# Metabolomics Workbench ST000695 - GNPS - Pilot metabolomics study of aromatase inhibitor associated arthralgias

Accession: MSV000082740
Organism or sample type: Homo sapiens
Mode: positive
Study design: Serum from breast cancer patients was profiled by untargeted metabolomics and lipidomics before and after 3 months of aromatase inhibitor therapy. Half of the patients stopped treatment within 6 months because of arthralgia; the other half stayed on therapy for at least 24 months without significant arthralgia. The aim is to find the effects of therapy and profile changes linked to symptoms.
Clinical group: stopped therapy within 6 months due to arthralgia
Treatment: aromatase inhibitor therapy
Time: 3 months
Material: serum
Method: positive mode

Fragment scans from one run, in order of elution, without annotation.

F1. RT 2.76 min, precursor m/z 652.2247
BEGIN PEAKS
peak 184.0749 / 5
peak 321.2165 / 4
peak 579.2006 / 3
peak 635.2869 / 100
peak 643.3258 / 3
END PEAKS

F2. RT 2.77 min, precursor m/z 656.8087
BEGIN PEAKS
peak 525.1802 / 2
peak 526.1823 / 5
peak 527.1852 / 8
peak 581.2417 / 7
peak 582.2441 / 11
peak 583.2476 / 41
peak 637.3029 / 17
peak 638.3078 / 3
peak 639.3115 / 100
peak 654.3263 / 2
peak 656.8102 / 4
END PEAKS

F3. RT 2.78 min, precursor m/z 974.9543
BEGIN PEAKS
peak 525.1770 / 5
peak 581.2422 / 16
peak 582.2437 / 7
peak 583.2439 / 2
peak 635.2697 / 3
peak 637.3034 / 100
peak 638.3074 / 34
peak 639.3097 / 23
peak 640.3178 / 13
peak 641.3102 / 2
peak 654.3315 / 19
peak 655.3326 / 6
peak 656.3267 / 4
peak 659.2862 / 70
peak 660.3014 / 3
peak 966.4587 / 3
peak 974.9572 / 72
END PEAKS

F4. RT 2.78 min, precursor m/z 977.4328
BEGIN PEAKS
peak 637.3003 / 9
peak 638.3195 / 4
peak 639.3286 / 6
peak 659.2879 / 100
peak 660.2903 / 12
peak 660.3189 / 6
peak 663.3080 / 3
peak 695.3617 / 2
peak 696.3743 / 5
peak 977.4328 / 94
END PEAKS

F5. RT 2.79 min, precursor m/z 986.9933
BEGIN PEAKS
peak 350.3326 / 2
peak 525.1898 / 4
peak 581.2367 / 15
peak 581.2603 / 3
peak 637.3026 / 100
peak 638.3093 / 45
peak 639.3104 / 6
peak 654.3333 / 23
peak 655.3117 / 9
peak 655.3423 / 5
peak 659.2891 / 8
peak 675.2612 / 7
peak 676.2538 / 3
peak 677.2564 / 5
peak 682.3613 / 94
peak 683.3369 / 4
peak 683.3610 / 30
peak 987.0024 / 47
END PEAKS

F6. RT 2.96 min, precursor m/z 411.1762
BEGIN PEAKS
peak 59.0613 / 14
peak 115.0754 / 12
peak 116.9706 / 10
peak 133.0660 / 48
peak 149.0227 / 47
peak 150.0262 / 28
peak 167.0348 / 8
peak 168.0351 / 7
peak 195.0371 / 25
peak 217.0179 / 100
peak 219.1544 / 5
peak 232.9832 / 8
peak 262.1489 / 7
peak 272.8903 / 8
peak 279.1601 / 8
peak 293.0080 / 22
peak 351.0593 / 17
peak 351.2084 / 5
peak 352.0395 / 5
peak 393.2969 / 5
peak 394.2287 / 45
peak 411.1768 / 68
END PEAKS

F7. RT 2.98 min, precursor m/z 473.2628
BEGIN PEAKS
peak 59.0633 / 16
peak 116.9692 / 3
peak 134.9782 / 1
peak 195.0365 / 7
peak 214.9527 / 1
peak 237.0875 / 1
peak 279.0954 / 7
peak 292.9950 / 2
peak 413.2253 / 1
peak 473.2644 / 100
END PEAKS

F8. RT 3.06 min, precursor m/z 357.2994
BEGIN PEAKS
peak 57.0732 / 9
peak 59.0590 / 15
peak 69.0722 / 7
peak 73.0514 / 7
peak 81.0745 / 7
peak 83.0877 / 4
peak 93.0688 / 12
peak 95.0821 / 8
peak 149.1369 / 29
peak 163.1545 / 21
peak 176.9515 / 16
peak 195.1783 / 22
peak 237.0220 / 19
peak 247.2416 / 74
peak 252.9591 / 13
peak 265.2477 / 94
peak 265.2691 / 13
peak 296.3072 / 21
peak 339.2861 / 100
peak 340.2531 / 30
peak 340.3038 / 15
peak 340.3624 / 87
END PEAKS

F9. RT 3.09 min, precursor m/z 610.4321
BEGIN PEAKS
peak 141.0196 / 2
peak 147.0630 / 2
peak 151.0752 / 32
peak 247.0945 / 2
peak 355.0641 / 9
peak 416.2178 / 2
peak 417.3716 / 79
peak 434.3725 / 3
peak 441.3717 / 4
peak 482.3792 / 13
peak 483.3766 / 2
peak 557.3784 / 25
peak 575.4667 / 3
peak 593.3877 / 10
peak 593.4225 / 3
peak 593.4720 / 5
peak 610.4301 / 100
END PEAKS

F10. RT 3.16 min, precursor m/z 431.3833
BEGIN PEAKS
peak 81.0738 / 3
peak 116.9666 / 6
peak 121.1056 / 3
peak 131.0893 / 2
peak 165.0906 / 16
peak 173.1315 / 5
peak 175.1472 / 1
peak 193.1563 / 4
peak 195.0357 / 37
peak 208.1745 / 2
peak 209.1491 / 2
peak 209.1786 / 6
peak 227.1948 / 3
peak 228.1961 / 6
peak 237.0840 / 38
peak 244.1946 / 9
peak 244.2542 / 2
peak 312.2953 / 4
peak 312.3165 / 2
peak 386.2742 / 3
peak 414.3203 / 1
peak 431.3844 / 100
END PEAKS

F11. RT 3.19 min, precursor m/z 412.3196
BEGIN PEAKS
peak 59.0543 / 2
peak 59.0635 / 3
peak 85.1007 / 4
peak 89.0617 / 7
peak 100.1131 / 5
peak 107.0709 / 13
peak 117.0919 / 2
peak 169.1871 / 2
peak 175.1344 / 6
peak 232.9815 / 12
peak 250.9945 / 3
peak 275.2585 / 100
peak 293.0049 / 9
peak 352.0386 / 2
peak 367.2880 / 4
peak 377.2691 / 3
peak 377.3391 / 3
peak 395.2430 / 13
peak 395.2584 / 8
peak 395.2886 / 23
peak 395.3841 / 3
END PEAKS

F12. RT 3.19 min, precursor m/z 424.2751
BEGIN PEAKS
peak 89.0613 / 17
peak 101.0612 / 16
peak 133.0862 / 11
peak 149.0216 / 34
peak 172.9425 / 6
peak 195.0418 / 9
peak 222.1177 / 7
peak 230.2419 / 10
peak 230.2594 / 7
peak 237.1515 / 27
peak 239.1468 / 41
peak 261.1467 / 3
peak 323.2064 / 6
peak 323.2291 / 100
peak 341.2364 / 49
peak 346.2457 / 3
peak 359.2346 / 27
peak 371.3264 / 6
peak 383.2383 / 21
peak 389.2767 / 9
peak 406.3723 / 13
peak 407.3315 / 28
END PEAKS

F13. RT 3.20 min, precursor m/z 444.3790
BEGIN PEAKS
peak 59.0628 / 64
peak 100.1141 / 4
peak 121.0649 / 1
peak 250.1777 / 5
peak 309.1964 / 4
peak 310.2181 / 6
peak 315.1710 / 2
peak 323.2191 / 6
peak 323.2378 / 7
peak 324.2295 / 39
peak 327.2208 / 3
peak 342.2426 / 15
peak 360.2457 / 3
peak 384.2389 / 2
peak 384.2516 / 3
peak 399.2592 / 2
peak 402.2512 / 2
peak 427.2997 / 6
peak 444.3772 / 100
END PEAKS

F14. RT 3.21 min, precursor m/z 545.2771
BEGIN PEAKS
peak 144.9428 / 4
peak 183.0422 / 15
peak 195.0306 / 4
peak 201.0458 / 4
peak 229.0050 / 34
peak 361.0934 / 5
peak 379.1078 / 8
peak 379.1341 / 3
peak 435.1695 / 100
peak 435.1971 / 3
peak 485.2281 / 3
peak 545.2780 / 41
END PEAKS

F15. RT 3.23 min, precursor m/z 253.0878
BEGIN PEAKS
peak 59.0637 / 38
peak 88.9361 / 3
peak 114.9499 / 3
peak 116.9677 / 63
peak 134.9797 / 4
peak 152.9907 / 3
peak 195.0357 / 100
peak 253.0892 / 14
END PEAKS

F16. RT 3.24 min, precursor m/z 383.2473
BEGIN PEAKS
peak 323.2244 / 100
peak 341.2370 / 41
peak 359.2450 / 5
END PEAKS

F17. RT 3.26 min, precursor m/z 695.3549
BEGIN PEAKS
peak 294.8640 / 3
peak 350.3007 / 2
peak 351.3062 / 100
peak 351.3369 / 5
peak 411.0248 / 5
peak 411.0446 / 9
peak 635.4691 / 6
peak 695.3651 / 61
END PEAKS

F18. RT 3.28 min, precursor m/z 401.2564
BEGIN PEAKS
peak 96.0909 / 4
peak 289.0703 / 87
peak 323.2278 / 100
peak 341.2210 / 7
peak 341.2458 / 11
peak 343.1921 / 30
peak 343.2091 / 11
peak 383.2444 / 12
peak 383.3411 / 23
peak 401.2585 / 32
END PEAKS

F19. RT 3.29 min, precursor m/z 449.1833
BEGIN PEAKS
peak 53.0438 / 2
peak 55.0587 / 2
peak 59.0601 / 1
peak 59.0667 / 1
peak 83.0531 / 2
peak 101.0571 / 1
peak 117.0122 / 9
peak 147.0218 / 10
peak 159.0236 / 3
peak 165.0344 / 5
peak 197.0592 / 2
peak 243.0207 / 26
peak 255.0058 / 3
peak 361.0939 / 3
peak 367.2852 / 8
peak 371.2059 / 3
peak 387.1430 / 2
peak 389.2613 / 4
peak 417.1643 / 12
peak 449.1858 / 100
END PEAKS

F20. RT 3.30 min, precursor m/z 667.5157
BEGIN PEAKS
peak 195.0377 / 3
peak 309.2081 / 17
peak 323.2260 / 41
peak 327.2181 / 5
peak 341.2389 / 21
peak 345.2423 / 2
peak 359.2605 / 1
peak 383.2388 / 10
peak 401.2523 / 4
peak 607.4960 / 51
peak 610.0544 / 2
peak 625.5005 / 7
peak 626.0875 / 6
peak 667.5210 / 100
END PEAKS

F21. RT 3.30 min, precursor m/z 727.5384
BEGIN PEAKS
peak 309.2086 / 12
peak 323.2265 / 13
peak 327.2195 / 7
peak 341.2370 / 6
peak 383.2506 / 9
peak 443.2675 / 18
peak 607.4958 / 17
peak 665.4034 / 2
peak 667.5177 / 100
peak 685.5338 / 3
peak 727.5394 / 7
END PEAKS

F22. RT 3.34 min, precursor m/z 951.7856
BEGIN PEAKS
peak 309.2119 / 3
peak 323.2206 / 5
peak 341.2381 / 2
peak 607.4995 / 13
peak 667.5170 / 100
peak 685.5322 / 4
peak 891.7558 / 10
peak 951.7883 / 24
END PEAKS

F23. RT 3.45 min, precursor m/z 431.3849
BEGIN PEAKS
peak 95.0861 / 4
peak 116.9662 / 21
peak 134.9817 / 10
peak 152.9909 / 8
peak 161.0378 / 9
peak 163.1464 / 3
peak 173.1293 / 6
peak 193.1520 / 7
peak 195.0351 / 80
peak 209.1566 / 3
peak 211.1641 / 4
peak 227.1706 / 4
peak 228.1946 / 11
peak 237.0831 / 100
peak 237.1342 / 4
peak 244.1931 / 9
peak 244.2516 / 5
peak 245.1636 / 3
peak 334.3213 / 5
peak 413.3267 / 5
peak 413.3382 / 6
peak 431.3833 / 90
END PEAKS

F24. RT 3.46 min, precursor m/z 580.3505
BEGIN PEAKS
peak 116.9687 / 8
peak 195.0353 / 100
peak 298.3122 / 3
peak 522.7155 / 4
peak 580.3423 / 14
END PEAKS

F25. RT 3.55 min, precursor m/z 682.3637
BEGIN PEAKS
peak 119.0807 / 1
peak 139.0503 / 1
peak 413.2065 / 1
peak 531.2762 / 4
peak 581.2468 / 4
peak 581.2826 / 1
peak 637.3239 / 16
peak 637.3477 / 13
peak 665.3320 / 4
peak 682.3676 / 100
END PEAKS

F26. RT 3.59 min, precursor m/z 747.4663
BEGIN PEAKS
peak 163.1061 / 7
peak 177.0931 / 12
peak 276.0893 / 3
peak 276.1021 / 23
peak 294.1056 / 8
peak 382.1223 / 5
peak 438.2118 / 5
peak 488.1791 / 4
peak 506.1898 / 52
peak 506.2195 / 9
peak 553.2648 / 7
peak 562.2531 / 34
peak 562.2836 / 16
peak 600.2886 / 5
peak 600.3250 / 7
peak 618.3171 / 100
peak 618.3541 / 9
peak 674.3632 / 4
peak 674.3893 / 35
peak 685.3781 / 3
peak 730.4410 / 20
peak 747.4619 / 35
END PEAKS

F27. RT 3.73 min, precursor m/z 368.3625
BEGIN PEAKS
peak 59.0626 / 100
peak 101.0602 / 13
peak 131.0740 / 2
peak 149.0244 / 11
peak 195.0347 / 4
peak 203.1250 / 2
peak 307.9807 / 3
peak 333.2068 / 12
peak 333.2328 / 3
peak 333.2819 / 11
peak 350.2586 / 3
peak 351.1931 / 4
peak 351.2398 / 36
peak 351.2802 / 2
peak 351.3262 / 7
peak 368.3615 / 57
END PEAKS

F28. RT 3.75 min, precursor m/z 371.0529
BEGIN PEAKS
peak 59.0629 / 43
peak 116.9661 / 32
peak 116.9723 / 6
peak 129.0556 / 12
peak 147.0769 / 9
peak 195.0369 / 77
peak 267.2074 / 3
peak 268.2619 / 13
peak 311.0099 / 18
peak 329.0050 / 47
peak 355.0690 / 17
peak 371.0571 / 100
END PEAKS

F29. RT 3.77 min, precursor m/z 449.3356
BEGIN PEAKS
peak 59.0618 / 48
peak 69.0746 / 1
peak 195.0446 / 5
peak 219.1735 / 5
peak 241.0099 / 3
peak 243.0122 / 3
peak 255.0015 / 13
peak 274.8829 / 3
peak 431.0150 / 7
peak 449.3392 / 100
END PEAKS

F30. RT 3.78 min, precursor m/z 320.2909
BEGIN PEAKS
peak 158.9984 / 11
peak 303.1380 / 10
peak 303.2314 / 20
peak 320.2921 / 100
END PEAKS

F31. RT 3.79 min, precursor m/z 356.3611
BEGIN PEAKS
peak 59.0632 / 100
peak 60.0655 / 2
peak 161.1008 / 5
peak 253.1420 / 10
peak 298.3056 / 4
peak 339.1594 / 3
peak 339.3263 / 4
peak 339.3501 / 9
peak 356.3574 / 68
END PEAKS

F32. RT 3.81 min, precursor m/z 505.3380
BEGIN PEAKS
peak 59.0629 / 21
peak 133.0877 / 1
peak 382.9171 / 3
peak 429.3626 / 10
peak 447.3649 / 5
peak 505.3350 / 100
END PEAKS

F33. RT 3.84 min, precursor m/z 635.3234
BEGIN PEAKS
peak 147.0835 / 1
peak 219.1691 / 1
peak 219.1841 / 3
peak 271.2049 / 7
peak 279.1151 / 6
peak 297.1228 / 1
peak 361.0805 / 1
peak 361.1005 / 4
peak 467.1523 / 8
peak 492.9661 / 2
peak 523.2006 / 13
peak 523.2162 / 2
peak 579.2626 / 23
peak 635.3236 / 100
END PEAKS

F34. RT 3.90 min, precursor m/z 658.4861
BEGIN PEAKS
peak 133.0648 / 1
peak 133.0850 / 1
peak 177.0912 / 20
peak 459.2549 / 4
peak 459.2745 / 1
peak 598.4222 / 1
peak 658.4916 / 100
END PEAKS

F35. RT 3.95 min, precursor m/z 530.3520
BEGIN PEAKS
peak 116.9676 / 10
peak 134.9810 / 3
peak 195.0360 / 100
peak 530.3528 / 14
END PEAKS

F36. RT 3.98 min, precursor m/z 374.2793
BEGIN PEAKS
peak 59.0646 / 15
peak 95.0872 / 6
peak 339.2796 / 28
peak 339.3336 / 7
peak 357.1056 / 14
peak 374.2784 / 100
END PEAKS

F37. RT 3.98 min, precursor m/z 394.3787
BEGIN PEAKS
peak 59.0628 / 100
peak 133.0858 / 3
peak 149.0239 / 3
peak 195.1215 / 10
peak 232.9818 / 13
peak 251.0036 / 5
peak 269.0025 / 3
peak 292.9913 / 2
peak 293.0050 / 3
peak 311.0024 / 3
peak 377.3313 / 18
peak 394.3784 / 57
END PEAKS

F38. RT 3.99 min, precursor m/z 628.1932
BEGIN PEAKS
peak 207.0375 / 6
peak 223.0648 / 28
peak 241.0764 / 5
peak 266.9998 / 13
peak 281.0501 / 21
peak 297.0834 / 9
peak 299.0652 / 11
peak 341.0196 / 15
peak 355.0708 / 91
peak 371.1036 / 100
peak 389.1199 / 3
peak 429.0907 / 17
peak 445.1189 / 21
peak 593.1519 / 4
peak 593.1805 / 3
peak 611.1763 / 4
peak 628.1935 / 65
END PEAKS

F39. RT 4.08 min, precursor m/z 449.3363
BEGIN PEAKS
peak 59.0628 / 73
peak 255.0028 / 2
peak 389.0407 / 3
peak 431.1935 / 3
peak 449.3383 / 100
END PEAKS

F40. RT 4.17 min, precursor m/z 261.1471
BEGIN PEAKS
peak 98.9749 / 100
peak 99.9807 / 46
peak 116.9850 / 7
peak 140.0026 / 27
peak 140.9999 / 39
peak 158.9944 / 25
peak 159.0297 / 67
peak 159.0616 / 33
peak 160.0035 / 92
peak 160.0340 / 25
END PEAKS

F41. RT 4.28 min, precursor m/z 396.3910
BEGIN PEAKS
peak 55.0572 / 3
peak 57.0710 / 4
peak 59.0632 / 100
peak 59.0857 / 4
peak 71.0883 / 6
peak 101.0588 / 13
peak 113.1328 / 6
peak 149.0244 / 62
peak 249.0758 / 5
peak 249.1773 / 2
peak 261.1441 / 13
peak 336.3197 / 4
peak 379.2086 / 27
peak 379.2298 / 6
peak 379.2491 / 3
peak 379.2958 / 3
peak 379.3179 / 4
peak 396.3932 / 40
END PEAKS

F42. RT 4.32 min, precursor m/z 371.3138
BEGIN PEAKS
peak 55.0599 / 9
peak 57.0718 / 12
peak 59.0628 / 50
peak 101.0589 / 16
peak 111.0460 / 26
peak 116.9667 / 37
peak 129.0551 / 84
peak 147.0666 / 20
peak 195.0350 / 98
peak 232.9824 / 11
peak 241.1824 / 15
peak 259.1870 / 37
peak 268.2638 / 34
peak 286.9610 / 7
peak 310.9914 / 24
peak 311.0020 / 11
peak 325.3243 / 7
peak 326.3380 / 41
peak 329.0117 / 50
peak 353.0385 / 15
peak 354.3672 / 8
peak 371.3088 / 100
END PEAKS

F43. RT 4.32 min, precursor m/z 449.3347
BEGIN PEAKS
peak 59.0628 / 79
peak 255.0017 / 13
peak 388.9793 / 2
peak 414.3176 / 2
peak 432.2714 / 2
peak 449.3393 / 100
END PEAKS

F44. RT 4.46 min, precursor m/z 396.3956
BEGIN PEAKS
peak 55.0579 / 2
peak 57.0734 / 4
peak 59.0630 / 100
peak 71.0870 / 3
peak 101.0599 / 8
peak 113.1341 / 3
peak 119.0734 / 3
peak 149.0231 / 51
peak 249.0770 / 8
peak 261.1455 / 3
peak 379.2119 / 25
peak 396.3952 / 45
END PEAKS

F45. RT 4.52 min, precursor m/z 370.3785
BEGIN PEAKS
peak 59.0630 / 73
peak 147.1215 / 3
peak 175.1482 / 2
peak 195.0348 / 3
peak 208.8675 / 6
peak 212.2311 / 2
peak 227.1324 / 4
peak 312.3278 / 5
peak 317.2440 / 3
peak 325.3000 / 2
peak 325.3307 / 34
peak 335.2230 / 4
peak 335.2947 / 2
peak 335.3121 / 2
peak 352.2531 / 3
peak 353.1490 / 3
peak 353.1782 / 3
peak 353.2473 / 9
peak 353.3401 / 16
peak 370.3838 / 100
END PEAKS

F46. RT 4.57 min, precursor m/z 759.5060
BEGIN PEAKS
peak 124.9965 / 2
peak 149.0413 / 3
peak 177.1271 / 22
peak 184.0736 / 53
peak 185.0758 / 5
peak 195.0398 / 2
peak 219.1734 / 88
peak 221.0779 / 4
peak 281.0468 / 3
peak 282.0469 / 5
peak 342.0164 / 12
peak 355.0685 / 5
peak 371.0513 / 6
peak 405.2971 / 6
peak 430.0905 / 4
peak 686.3951 / 4
peak 741.0726 / 4
peak 742.4664 / 20
peak 759.5060 / 100
END PEAKS

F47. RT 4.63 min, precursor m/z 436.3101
BEGIN PEAKS
peak 98.9779 / 3
peak 121.0754 / 2
peak 149.0228 / 5
peak 274.9465 / 3
peak 315.9979 / 1
peak 374.2579 / 2
peak 374.2743 / 1
peak 376.2859 / 57
peak 391.2825 / 5
peak 392.2825 / 11
peak 394.2832 / 3
peak 394.2990 / 13
peak 401.3285 / 3
peak 419.1691 / 18
peak 419.3066 / 9
peak 419.3241 / 12
peak 436.3065 / 100
END PEAKS

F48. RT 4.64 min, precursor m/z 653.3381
BEGIN PEAKS
peak 195.0420 / 2
peak 353.1937 / 8
peak 447.1706 / 28
peak 653.3351 / 100
END PEAKS

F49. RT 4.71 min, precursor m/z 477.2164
BEGIN PEAKS
peak 147.1173 / 2
peak 213.1621 / 3
peak 215.1407 / 7
peak 223.0515 / 12
peak 243.1719 / 2
peak 271.2064 / 14
peak 279.1160 / 18
peak 305.0329 / 9
peak 335.1765 / 50
peak 361.0961 / 28
peak 417.1592 / 100
peak 477.2104 / 2
END PEAKS

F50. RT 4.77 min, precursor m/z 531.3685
BEGIN PEAKS
peak 59.0634 / 13
peak 531.3748 / 100
END PEAKS

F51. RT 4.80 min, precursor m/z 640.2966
BEGIN PEAKS
peak 223.0525 / 3
peak 224.0563 / 2
peak 272.2097 / 2
peak 279.1148 / 2
peak 280.1191 / 3
peak 335.1775 / 2
peak 336.1805 / 4
peak 337.1845 / 3
peak 454.1275 / 5
peak 455.1300 / 5
peak 509.1858 / 3
peak 510.1897 / 16
peak 511.1928 / 25
peak 566.2522 / 8
peak 567.2554 / 23
peak 622.3144 / 14
peak 623.3167 / 100
END PEAKS

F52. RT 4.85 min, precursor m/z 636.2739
BEGIN PEAKS
peak 337.1548 / 24
peak 509.1784 / 8
peak 509.1984 / 8
peak 565.2291 / 10
peak 565.2493 / 10
peak 571.0154 / 3
peak 619.2952 / 100
peak 621.3103 / 60
END PEAKS

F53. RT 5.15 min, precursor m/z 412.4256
BEGIN PEAKS
peak 59.0624 / 95
peak 87.0454 / 10
peak 100.1138 / 10
peak 123.1261 / 4
peak 149.0218 / 5
peak 232.9772 / 13
peak 293.0041 / 19
peak 310.9770 / 5
peak 311.0113 / 17
peak 352.0383 / 10
peak 354.3671 / 7
peak 367.2626 / 5
peak 377.1920 / 5
peak 377.2416 / 4
peak 382.2634 / 12
peak 394.2780 / 4
peak 394.3150 / 5
peak 395.2655 / 59
peak 395.3640 / 32
peak 395.3882 / 10
peak 395.4236 / 5
peak 412.4242 / 100
END PEAKS

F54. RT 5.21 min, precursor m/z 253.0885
BEGIN PEAKS
peak 59.0631 / 38
peak 88.9373 / 3
peak 114.9533 / 2
peak 116.9683 / 57
peak 134.9781 / 4
peak 152.9887 / 2
peak 195.0365 / 100
peak 253.0912 / 12
END PEAKS

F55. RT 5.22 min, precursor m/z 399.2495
BEGIN PEAKS
peak 57.0689 / 4
peak 59.0645 / 4
peak 67.0529 / 4
peak 98.9799 / 2
peak 101.0997 / 4
peak 145.0970 / 3
peak 174.9362 / 6
peak 195.0368 / 10
peak 199.0725 / 30
peak 199.0837 / 4
peak 256.9618 / 5
peak 284.2949 / 7
peak 296.2944 / 10
peak 299.1618 / 52
peak 338.9703 / 43
peak 339.0463 / 8
peak 340.3534 / 5
peak 353.3212 / 11
peak 354.3700 / 55
peak 381.2838 / 14
peak 381.3187 / 66
peak 399.2441 / 100
END PEAKS

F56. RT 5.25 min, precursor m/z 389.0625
BEGIN PEAKS
peak 116.9679 / 26
peak 134.9767 / 3
peak 195.0359 / 100
peak 329.0050 / 2
peak 371.0542 / 22
peak 389.0669 / 8
END PEAKS

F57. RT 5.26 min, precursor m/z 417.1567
BEGIN PEAKS
peak 57.0715 / 3
peak 86.0988 / 2
peak 147.1180 / 9
peak 162.9449 / 6
peak 180.9573 / 4
peak 223.0577 / 8
peak 229.0151 / 3
peak 236.2313 / 8
peak 296.9995 / 2
peak 318.7079 / 5
peak 335.1769 / 7
peak 335.2036 / 4
peak 348.2292 / 4
peak 348.2462 / 21
peak 349.2426 / 3
peak 357.2514 / 72
peak 357.7509 / 13
peak 361.0950 / 13
peak 366.2562 / 8
peak 386.7636 / 6
peak 400.3470 / 5
peak 417.1575 / 100
END PEAKS

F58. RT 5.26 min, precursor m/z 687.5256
BEGIN PEAKS
peak 86.0985 / 2
peak 184.0740 / 100
peak 516.4738 / 9
peak 638.4518 / 19
peak 639.4418 / 16
peak 639.4698 / 22
peak 676.5593 / 51
peak 677.5473 / 21
END PEAKS

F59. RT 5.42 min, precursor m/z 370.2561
BEGIN PEAKS
peak 67.0572 / 2
peak 81.0690 / 1
peak 86.0992 / 4
peak 93.0728 / 1
peak 94.0653 / 1
peak 95.0884 / 1
peak 118.9219 / 3
peak 136.9315 / 1
peak 162.9473 / 10
peak 180.9564 / 5
peak 184.0726 / 3
peak 222.0235 / 4
peak 227.1258 / 1
peak 236.2358 / 2
peak 239.1460 / 1
peak 252.1434 / 2
peak 262.2520 / 12
peak 325.3308 / 3
peak 335.2594 / 2
peak 353.3415 / 6
peak 361.2509 / 18
peak 370.2571 / 100
END PEAKS

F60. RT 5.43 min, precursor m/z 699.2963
BEGIN PEAKS
peak 119.0845 / 34
peak 120.0934 / 6
peak 135.0750 / 3
peak 146.9838 / 3
peak 184.0745 / 10
peak 385.2920 / 6
peak 386.3005 / 7
peak 516.4547 / 6
peak 516.4852 / 8
peak 519.3670 / 14
peak 520.3670 / 10
peak 640.4358 / 11
peak 653.4377 / 36
peak 654.4399 / 100
END PEAKS
